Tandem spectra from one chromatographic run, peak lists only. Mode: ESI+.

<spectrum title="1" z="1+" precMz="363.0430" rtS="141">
<mz>167.1400 208.0396 226.0511 308.1869 317.0385 335.0488 353.0592 363.0445</mz>
<intensity>6 28 10 7 7 32 100 45</intensity>
</spectrum>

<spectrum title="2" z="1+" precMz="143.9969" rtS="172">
<mz>56.9653 78.9973 79.0180 84.9599 88.0234 97.0078 102.9704 116.0021 120.0237 120.9811 121.9664 122.0193 134.0128</mz>
<intensity>3 3 7 100 3 10 19 3 35 6 4 93 4</intensity>
</spectrum>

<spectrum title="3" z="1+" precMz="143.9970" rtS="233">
<mz>56.9653 78.9972 79.0181 84.9598 88.0232 97.0076 102.9703 104.0083 116.0021 120.0237 120.9808 121.9661 122.0193</mz>
<intensity>3 3 17 100 9 17 18 4 3 34 5 8 99</intensity>
</spectrum>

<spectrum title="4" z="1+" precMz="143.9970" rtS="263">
<mz>56.9654 79.0181 84.9599 88.0232 97.0077 102.9704 104.0085 116.0021 120.0237 120.9808 121.9664 122.0193 134.0126 140.0298</mz>
<intensity>5 16 92 10 14 16 3 3 27 6 12 100 3 3</intensity>
</spectrum>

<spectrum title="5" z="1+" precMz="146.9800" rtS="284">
<mz>64.9275 93.0267 105.9538 119.0853 122.0192 123.0225 123.9644 124.0148 142.0252</mz>
<intensity>17 2 16 3 15 13 100 66 4</intensity>
</spectrum>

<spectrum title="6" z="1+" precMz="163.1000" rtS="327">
<mz>55.9349 71.9295 72.9374 90.9478 100.0244 113.9637 131.9743 139.9820 140.0297 140.9726 154.9903 163.0981</mz>
<intensity>2 5 30 13 5 100 45 2 6 6 3 33</intensity>
</spectrum>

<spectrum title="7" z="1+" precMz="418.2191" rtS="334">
<mz>119.0856 120.0889 121.0922</mz>
<intensity>100 72 20</intensity>
</spectrum>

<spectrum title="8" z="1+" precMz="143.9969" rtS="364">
<mz>62.9295 70.0130 79.0181 84.9599 88.0233 97.0077 102.9703 103.9555 116.9722 120.0239 120.9652 120.9810 121.9663 122.0193</mz>
<intensity>19 4 34 95 16 5 17 8 11 8 9 6 100 60</intensity>
</spectrum>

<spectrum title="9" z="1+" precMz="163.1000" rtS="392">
<mz>71.9296 72.9374 90.9477 100.0244 105.0336 113.9637 131.9743 140.9725 163.0978</mz>
<intensity>3 30 12 4 37 100 40 2 39</intensity>
</spectrum>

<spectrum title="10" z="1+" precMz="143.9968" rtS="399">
<mz>56.9652 62.9294 70.0129 79.0180 84.9598 88.0233 102.9703 103.9555 116.9719 120.9649 120.9807 121.9661 122.0192</mz>
<intensity>5 14 4 32 64 20 12 11 6 12 4 100 26</intensity>
</spectrum>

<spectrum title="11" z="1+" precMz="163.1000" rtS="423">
<mz>71.9295 72.9374 90.9477 100.0243 105.0336 112.9665 113.9637 131.9743 163.0978</mz>
<intensity>3 33 13 4 9 3 100 38 50</intensity>
</spectrum>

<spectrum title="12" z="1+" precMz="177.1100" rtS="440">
<mz>56.9339 88.0216 94.8996 119.0488 128.9215 135.9264 136.0873 153.9370 160.0869</mz>
<intensity>11 20 16 25 15 21 31 100 22</intensity>
</spectrum>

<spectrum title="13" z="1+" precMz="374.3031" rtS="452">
<mz>57.0703 263.0476 316.8225 319.1096 374.3025</mz>
<intensity>7 26 7 27 100</intensity>
</spectrum>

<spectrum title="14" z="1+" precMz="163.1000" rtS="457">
<mz>71.9295 72.9374 90.9478 105.0334 112.9663 113.9638 122.0714 123.0789 131.9743 133.9530 136.0867 163.0978</mz>
<intensity>4 31 13 4 3 100 4 3 41 4 3 50</intensity>
</spectrum>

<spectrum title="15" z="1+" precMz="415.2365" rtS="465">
<mz>56.9654 80.9481 90.9766 119.0853 149.0118 295.1942 313.2046 314.2065 331.2157 415.2373</mz>
<intensity>4 3 4 8 6 18 100 7 52 7</intensity>
</spectrum>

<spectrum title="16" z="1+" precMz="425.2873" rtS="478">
<mz>53.9933 63.9823 88.0999 126.0871 268.7115 425.2876</mz>
<intensity>5 5 7 7 8 100</intensity>
</spectrum>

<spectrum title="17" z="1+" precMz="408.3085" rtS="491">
<mz>57.0704 81.0187 94.0265 108.0419 113.0083 136.0734 150.0890 156.1378 164.1047 178.1203 192.1355 206.1519 236.1618 248.1617 250.1779 251.1814 266.1726 316.1541</mz>
<intensity>25 100 35 5 6 6 17 9 10 22 4 7 7 6 78 4 14 4</intensity>
</spectrum>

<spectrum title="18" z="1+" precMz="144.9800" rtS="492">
<mz>62.9295 103.9556 121.9662 144.9821</mz>
<intensity>17 11 100 5</intensity>
</spectrum>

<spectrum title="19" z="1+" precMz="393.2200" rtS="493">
<mz>68.8952 80.9484 84.8896 114.1457 253.2484 307.1356 309.1509 311.1664 327.1628 329.1767 347.1870</mz>
<intensity>6 6 6 7 6 13 30 39 11 100 49</intensity>
</spectrum>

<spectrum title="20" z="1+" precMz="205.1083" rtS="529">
<mz>72.9374 90.9477 113.9637 131.9742 154.9901 163.0981 205.1086</mz>
<intensity>8 3 100 46 12 4 9</intensity>
</spectrum>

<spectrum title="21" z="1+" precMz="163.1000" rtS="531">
<mz>71.9294 72.9374 90.9478 105.0334 113.9637 121.0759 122.0711 123.0790 123.0916 131.9743 136.0869 146.0710 154.9907 163.0978</mz>
<intensity>3 31 12 3 94 3 7 6 3 40 3 3 4 100</intensity>
</spectrum>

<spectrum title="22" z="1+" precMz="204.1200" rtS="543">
<mz>72.9375 113.9637 122.0709 131.9743 154.9904 163.0976 187.0988</mz>
<intensity>9 100 2 44 11 6 3</intensity>
</spectrum>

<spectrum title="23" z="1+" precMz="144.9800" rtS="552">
<mz>62.9294 103.9556 121.9662 144.9822</mz>
<intensity>19 13 100 6</intensity>
</spectrum>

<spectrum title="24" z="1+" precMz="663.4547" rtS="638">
<mz>57.0703 68.9353 73.0633 102.0699 104.9799 180.0886 230.0285 327.0782 383.1395 439.2045 495.2676 551.3275 607.3937</mz>
<intensity>45 5 5 5 4 5 6 38 50 74 100 43 13</intensity>
</spectrum>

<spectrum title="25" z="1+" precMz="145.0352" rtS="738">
<mz>62.9294 84.9598 97.0076 102.9702 103.9556 104.0086 118.9673 121.9662 122.0192 145.0353</mz>
<intensity>7 12 7 2 4 3 2 36 100 2</intensity>
</spectrum>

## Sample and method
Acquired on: Q Exactive
Study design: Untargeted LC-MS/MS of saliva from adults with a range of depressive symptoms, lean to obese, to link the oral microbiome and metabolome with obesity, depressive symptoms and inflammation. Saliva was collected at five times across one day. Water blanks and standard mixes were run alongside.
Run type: blank
Project: SEED - Saliva Dataset
